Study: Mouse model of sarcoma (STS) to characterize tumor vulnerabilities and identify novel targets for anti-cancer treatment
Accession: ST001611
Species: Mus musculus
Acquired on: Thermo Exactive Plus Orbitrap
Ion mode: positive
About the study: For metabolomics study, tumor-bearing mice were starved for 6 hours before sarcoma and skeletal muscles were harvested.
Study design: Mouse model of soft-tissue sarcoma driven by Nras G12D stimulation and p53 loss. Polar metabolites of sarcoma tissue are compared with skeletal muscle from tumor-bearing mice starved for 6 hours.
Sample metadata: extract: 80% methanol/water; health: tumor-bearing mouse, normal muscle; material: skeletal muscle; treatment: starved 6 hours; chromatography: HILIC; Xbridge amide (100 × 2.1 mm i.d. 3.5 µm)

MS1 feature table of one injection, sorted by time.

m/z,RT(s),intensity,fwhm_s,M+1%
76.020,459,5.9e4,5,-
192.160,459,3.9e4,12,-
245.107,461,4.5e5,6,-
521.069,461,4.4e5,5,18
156.990,461,2.2e5,6,-
100.076,461,1.3e5,8,-
119.035,462,3.4e5,6,-
387.011,462,3.0e5,6,-
87.262,462,2.5e5,5,-
405.010,462,1.7e5,5,-
94.040,462,6.4e4,3,-
356.076,463,4.9e5,5,-
86.060,463,3.5e5,6,-
365.050,463,1.9e5,9,-
72.055,464,4.4e5,5,-
479.140,464,4.1e5,6,-
88.039,464,3.4e5,6,-
578.417,465,4.8e5,7,-
170.033,465,3.8e5,8,-
115.063,465,9.5e4,10,-
252.023,465,8.1e4,7,-
87.055,466,4.0e5,7,-
495.135,467,3.3e5,5,-
455.129,467,2.6e5,5,-
212.034,467,1.1e5,8,-
268.000,467,8.9e4,7,-
85.028,469,4.6e5,5,-
523.177,469,4.3e5,5,-
116.011,469,2.4e5,6,-
306.076,469,2.3e5,6,-
177.033,469,2.2e5,5,-
214.068,469,1.6e5,8,-
377.099,469,1.6e5,3,-
98.975,470,4.7e5,5,-
145.050,470,4.7e5,7,-
136.062,470,4.6e5,7,-
175.108,470,4.4e5,6,-
414.089,470,3.4e5,3,-
103.039,470,3.3e5,5,-
118.061,470,2.8e5,5,-
72.081,470,2.1e5,7,-
230.045,470,1.4e5,9,-
184.095,470,1.2e5,6,-
542.070,470,1.0e5,3,-
146.093,471,4.2e5,7,-
97.029,471,4.2e5,7,-
485.046,471,3.0e5,5,-
335.074,471,2.8e5,5,-
688.067,471,2.2e5,6,-
236.149,471,1.0e5,6,-
300.192,471,5.1e4,6,-
543.051,472,4.9e5,5,-
298.993,472,4.8e5,6,-
322.993,472,3.7e5,8,-
324.059,472,3.7e5,11,-
447.068,472,3.5e5,6,-
444.032,472,2.9e5,8,-
144.102,472,2.7e5,6,-
179.011,472,2.3e5,5,-
100.989,472,1.6e5,6,-
112.051,472,1.5e5,7,-
205.082,472,1.4e5,5,-
104.101,472,1.3e5,10,-
341.003,472,1.1e5,8,-
260.053,472,8.8e4,5,-
408.091,472,8.1e4,5,-
116.995,472,5.9e4,5,-
105.104,473,4.1e5,5,-
191.067,473,2.5e5,5,-
193.155,473,2.4e5,7,-
104.120,473,2.0e5,3,-
173.021,473,1.8e5,21,-
247.094,473,1.7e5,7,-
104.071,473,1.5e5,6,-
104.095,473,1.3e5,9,-
158.030,473,1.3e5,5,-
374.016,473,1.2e5,5,-
256.030,473,9.2e4,3,-
396.961,473,8.9e4,6,-
470.166,473,8.5e4,5,-
386.052,473,8.5e4,5,-
425.037,473,7.0e4,5,-
170.071,473,6.6e4,15,-
195.986,473,6.5e4,5,-
217.130,473,6.2e4,6,-
298.984,473,6.2e4,5,-
292.114,473,6.0e4,5,-
422.036,473,5.6e4,6,-
230.152,474,4.9e5,6,-
508.004,474,4.0e5,6,-
234.087,474,2.8e5,7,-
273.157,474,1.9e5,5,-
529.973,474,1.8e5,7,-
190.144,474,1.7e5,7,-
275.025,474,1.4e5,6,-
136.931,474,1.2e5,23,-
173.092,474,1.0e5,14,-
86.096,474,9.9e4,8,-
306.243,474,5.1e4,6,-
113.107,474,2.3e4,5,-
